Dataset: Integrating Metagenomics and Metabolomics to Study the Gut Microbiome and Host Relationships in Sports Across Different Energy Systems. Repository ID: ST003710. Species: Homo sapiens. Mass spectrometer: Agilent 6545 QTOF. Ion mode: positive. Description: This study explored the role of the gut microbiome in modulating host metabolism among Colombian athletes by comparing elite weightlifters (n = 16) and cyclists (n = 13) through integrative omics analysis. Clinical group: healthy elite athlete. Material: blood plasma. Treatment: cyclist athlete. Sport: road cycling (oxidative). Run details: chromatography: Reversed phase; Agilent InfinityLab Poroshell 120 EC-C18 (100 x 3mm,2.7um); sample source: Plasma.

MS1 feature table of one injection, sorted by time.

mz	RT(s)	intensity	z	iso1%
682.636	1054	4.6e3	-	-
398.342	1054	4.3e3	-	-
822.756	1054	3.1e3	-	-
600.469	1054	3.1e3	-	-
818.214	1054	2.9e3	-	-
893.758	1054	2.6e3	-	-
801.182	1054	2.1e3	-	-
575.503	1054	1.9e3	-	-
628.376	1055	8.7e3	-	-
754.571	1055	3.8e3	-	-
839.236	1055	3.2e3	-	-
778.693	1055	2.4e3	1	62
767.698	1055	2.4e3	-	-
974.482	1055	2.1e3	-	-
283.264	1055	1.8e3	-	-
710.541	1055	1.7e3	-	-
587.459	1055	1.6e3	-	-
948.467	1056	7.5e3	-	-
907.497	1056	4.7e3	-	-
228.269	1056	3.6e3	-	-
976.496	1056	3.5e3	1	48
601.481	1056	2.6e3	-	-
722.585	1056	2.4e3	-	-
701.604	1056	1.8e3	-	-
779.543	1057	9.6e3	-	-
347.177	1057	7.6e3	-	-
481.286	1057	4.0e3	-	-
950.479	1057	3.8e3	1	58
816.215	1057	3.7e3	-	-
504.361	1057	3.5e3	-	-
748.528	1057	2.1e3	-	-
883.307	1057	1.6e3	-	-
840.644	1057	1.6e3	-	-
802.592	1058	1.9e3	-	-
902.459	1058	1.8e3	-	-
299.351	1059	5.9e3	-	-
711.544	1059	5.1e3	-	-
752.566	1059	3.5e3	-	-
619.532	1059	2.6e3	-	-
800.671	1059	2.4e3	-	-
848.651	1059	2.2e3	-	-
564.431	1059	2.0e3	-	-
853.171	1059	2.0e3	-	-
332.353	1059	1.7e3	-	-
102.091	1059	1.7e3	-	-
579.499	1060	6.3e3	1	42
597.510	1060	5.6e3	-	-
745.559	1060	5.1e3	-	-
723.540	1060	2.7e3	-	-
107.049	1060	1.9e3	-	-
934.520	1060	1.7e3	-	-
830.568	1061	8.3e3	-	-
865.528	1061	2.8e3	1	77
776.575	1061	2.6e3	-	-
733.611	1061	2.5e3	-	-
819.658	1061	2.1e3	-	-
341.018	1062	8.3e3	-	-
223.064	1062	6.5e3	-	-
371.102	1062	5.8e3	-	-
429.089	1062	5.5e3	-	-
764.526	1062	4.5e3	-	-
764.558	1062	4.0e3	-	-
326.966	1062	3.7e3	-	-
670.470	1062	2.9e3	-	-
922.470	1062	2.6e3	-	-
840.592	1062	2.6e3	-	-
876.569	1062	2.4e3	1	67
298.380	1062	2.0e3	-	-
816.700	1062	1.7e3	-	-
147.066	1063	9.3e3	-	-
798.601	1063	7.9e3	-	-
807.631	1063	7.3e3	-	-
848.546	1063	5.0e3	1	61
342.019	1063	4.1e3	-	-
297.083	1063	3.6e3	-	-
850.559	1063	3.0e3	-	-
712.546	1063	2.5e3	-	-
675.541	1063	2.2e3	-	-
578.487	1063	2.0e3	-	-
223.081	1063	1.9e3	-	-
256.300	1063	1.6e3	-	-
221.085	1064	8.8e3	-	-
752.521	1064	3.1e3	-	-
920.467	1064	3.0e3	-	-
225.044	1064	2.7e3	-	-
681.997	1064	2.3e3	-	-
755.600	1064	1.9e3	-	-
850.606	1064	1.8e3	-	-
825.656	1064	1.7e3	-	-
818.512	1064	1.6e3	-	-
754.540	1065	6.6e3	-	-
816.589	1065	5.5e3	-	-
149.058	1065	4.5e3	-	-
814.574	1065	2.9e3	-	-
207.033	1065	2.9e3	-	-
720.555	1065	2.4e3	-	-
924.482	1065	2.3e3	-	-
753.586	1065	2.1e3	-	-
794.723	1065	1.9e3	-	-
826.622	1065	1.6e3	-	-
391.285	1066	6.5e3	-	-
822.636	1066	5.8e3	1	61
791.578	1066	5.0e3	-	-
747.573	1066	4.0e3	1	64
299.062	1066	3.8e3	-	-
826.557	1066	3.0e3	-	-
791.615	1066	2.7e3	-	-
744.669	1066	2.5e3	-	-
728.575	1066	2.4e3	-	-
769.710	1066	2.2e3	-	-
850.664	1066	2.2e3	-	-
541.121	1066	1.8e3	-	-
822.541	1067	8.4e3	1	51
798.632	1067	5.8e3	-	-
800.615	1067	3.6e3	-	-
822.598	1067	3.4e3	-	-
343.016	1067	2.4e3	-	-
840.635	1067	2.2e3	-	-
659.483	1068	6.7e3	2	61
557.095	1068	3.6e3	-	-
755.544	1068	3.4e3	-	-
817.593	1068	3.3e3	-	-
858.597	1068	3.2e3	-	-
824.651	1068	3.1e3	-	-
253.253	1068	3.1e3	-	-
836.667	1068	3.0e3	-	-
730.644	1068	2.5e3	-	-
740.641	1068	2.3e3	-	-
755.572	1068	2.2e3	-	-
844.526	1068	2.1e3	-	-
718.600	1068	2.0e3	-	-
776.607	1068	2.0e3	-	-
636.469	1068	1.6e3	-	-
125.000	1069	3.8e3	-	-
835.662	1069	3.4e3	-	-
824.607	1069	3.0e3	1	70
753.563	1069	2.8e3	-	-
740.557	1069	2.7e3	-	-
765.562	1069	2.4e3	-	-
720.588	1069	2.2e3	-	-
748.610	1069	2.0e3	-	-
872.542	1069	2.0e3	-	-
820.527	1070	9.7e3	1	55
312.327	1070	7.0e3	-	-
825.561	1070	5.8e3	-	-
728.559	1070	3.1e3	-	-
899.498	1070	2.7e3	-	-
791.628	1070	2.6e3	-	-
833.647	1070	2.4e3	-	-
95.086	1070	2.3e3	-	-
184.099	1070	2.1e3	-	-
821.584	1070	2.0e3	-	-
802.609	1070	1.8e3	-	-
281.248	1071	9.3e3	1	27
445.121	1071	7.9e3	-	-
446.121	1071	4.5e3	-	-
263.238	1071	3.4e3	-	-
467.102	1071	2.5e3	-	-
770.682	1071	2.4e3	-	-
860.611	1071	2.0e3	-	-
757.679	1071	1.8e3	-	-
702.213	1072	4.9e3	1	69
59.050	1072	4.1e3	-	-
430.090	1072	2.7e3	-	-
371.101	1072	2.3e3	-	-
177.113	1072	2.3e3	-	-
279.093	1072	2.0e3	-	-
801.679	1072	1.7e3	-	-
370.355	1073	3.0e3	-	-
86.941	1073	3.0e3	-	-
90.933	1073	2.8e3	-	-
336.327	1073	2.6e3	-	-
447.119	1073	2.5e3	-	-
846.539	1073	2.1e3	-	-
856.712	1073	2.0e3	-	-
706.588	1073	1.8e3	-	-
59.931	1074	6.0e3	-	-
888.522	1074	5.3e3	1	66
91.940	1074	2.9e3	-	-
117.091	1074	2.5e3	-	-
866.502	1074	2.2e3	-	-
585.374	1074	2.1e3	-	-
139.988	1074	2.0e3	-	-
884.498	1075	7.6e3	1	66
800.035	1075	3.1e3	2	145
79.939	1075	2.5e3	-	-
813.042	1075	2.3e3	2	110
960.423	1075	2.2e3	-	-
802.049	1075	2.0e3	-	-
73.930	1075	1.7e3	-	-
252.858	1076	5.4e3	-	-
864.499	1076	3.7e3	-	-
800.604	1076	2.9e3	-	-
149.876	1076	2.7e3	-	-
1008.427	1076	2.3e3	-	-
615.493	1076	2.3e3	-	-
812.037	1076	2.2e3	-	-
1036.443	1076	2.1e3	-	-
775.635	1076	2.1e3	-	-
875.507	1076	2.1e3	-	-
